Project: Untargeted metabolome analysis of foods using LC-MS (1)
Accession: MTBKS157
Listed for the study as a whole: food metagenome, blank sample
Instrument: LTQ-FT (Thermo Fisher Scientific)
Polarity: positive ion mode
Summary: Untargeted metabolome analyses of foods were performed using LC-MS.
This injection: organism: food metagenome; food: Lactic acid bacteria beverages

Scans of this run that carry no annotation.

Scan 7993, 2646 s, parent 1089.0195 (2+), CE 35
+++ [above 50% of base peak] | 1062.2643
++ [15-50%] | 1047.2725 1053.2888
+ [below 15%] | 415.1732 923.4756 960.2102 978.0886 1008.2988 1070.9874 1071.6381 1708.7684 1744.8586 1762.7828 1915.6622

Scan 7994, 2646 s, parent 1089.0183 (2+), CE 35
+++ [above 50% of base peak] | 1062.0565
++ [15-50%] | 1047.1676 1053.1252
+ [below 15%] | 960.1305 978.1826 1007.9810 1040.9783 1071.0455 1072.6639 1073.6997 1139.2935 1708.7737 1744.7701 1958.0677 1972.6443 1995.1501 1995.9763 1996.8127

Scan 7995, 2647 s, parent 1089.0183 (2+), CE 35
+++ [above 50% of base peak] | 1062.4736
++ [15-50%] | 1047.0073 1047.7437 1053.4449 1063.2048
+ [below 15%] | 415.2891 923.5170 960.5894 978.8086 1008.5081 1054.2263 1061.8010 1071.0129 1071.7195 1709.8601 1744.8685 1745.8356 1996.5868

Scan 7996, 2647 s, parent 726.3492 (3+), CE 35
+++ [above 50% of base peak] | 882.1060 986.9968
++ [15-50%] | 415.3266 873.1511 978.1054 987.6528 1995.9542
+ [below 15%] | 644.4240 708.5399 714.5472 863.9944 1917.5393 1931.2875 1945.8752 1963.6721 1966.2806 1978.5795 1988.3923

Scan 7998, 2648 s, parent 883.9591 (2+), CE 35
+++ [above 50% of base peak] | 653.1259 734.6818 1060.5830 1304.7262 1305.7410 1523.7015
++ [15-50%] | 707.3339 784.1824 1061.6125 1306.7335 1524.7954
+ [below 15%] | 463.2012 531.1731 653.9628 735.6241 811.0828 1062.5405 1525.7997

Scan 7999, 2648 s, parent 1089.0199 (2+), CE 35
+++ [above 50% of base peak] | 1047.0322 1062.0771
++ [15-50%] | 1053.1379 1998.5872
+ [below 15%] | 415.2634 923.5341 960.1587 978.0713 1008.1431 1071.1638 1744.8688 1891.0120 1950.0159 1972.3295 1975.9661 1981.1521 1983.0525 1988.6981

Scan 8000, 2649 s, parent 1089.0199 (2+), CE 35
+++ [above 50% of base peak] | 1062.7140
++ [15-50%] | 1047.4198 1053.6703 1062.0608 1071.3350
+ [below 15%] | 415.2208 873.0836 960.2571 978.7092 1008.3475 1048.1649 1053.0608 1072.1814 1708.8494 1709.8993 1744.7733 1745.8295 1992.5555

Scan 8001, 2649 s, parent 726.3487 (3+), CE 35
+++ [above 50% of base peak] | 881.9675 987.0941 1982.0110 1997.6469
++ [15-50%] | 873.0359 1975.1171
+ [below 15%] | 415.2235 707.8799 713.3820 948.4921 977.9608 1930.0966 1967.0286 1981.3915 1983.3658 1988.3431 1996.5608 1999.3929

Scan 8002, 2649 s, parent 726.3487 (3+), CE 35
+++ [above 50% of base peak] | 882.0799 987.1870
++ [15-50%] | 873.1776 978.2339 1963.9963
+ [below 15%] | 415.2563 706.5020 709.5069 714.6365 816.9547 841.8270 1915.5759 1942.2831 1969.9519 1971.5057 1978.4939 1987.6703 1990.2826

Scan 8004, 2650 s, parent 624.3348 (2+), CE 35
+++ [above 50% of base peak] | 510.4382 906.5501
++ [15-50%] | 322.2180 435.3705 532.8029 541.8723 548.4316 662.5091 741.6378 795.4944 907.6951 908.4467 1019.7474 1064.6464
+ [below 15%] | 568.3009 606.6512 909.4396 926.5507

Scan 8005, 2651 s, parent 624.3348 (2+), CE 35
+++ [above 50% of base peak] | 510.3121 795.3810 906.5266
++ [15-50%] | 322.2913 435.3992 510.9476 533.5026 542.0551 606.6799 662.5551 741.5595 796.4136 907.5853 908.4719 1019.6451 1020.6345 1064.5477 1065.6145

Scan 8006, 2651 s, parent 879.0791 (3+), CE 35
+++ [above 50% of base peak] | 1111.1963
++ [15-50%] | 1102.2357 1216.3846 1899.9929 1936.1320 1954.0155 1960.1257 1982.1047 1993.5936
+ [below 15%] | 415.3590 807.8792 864.4644 940.2712 946.1813 1790.5646 1851.0759 1883.0862 1921.5240
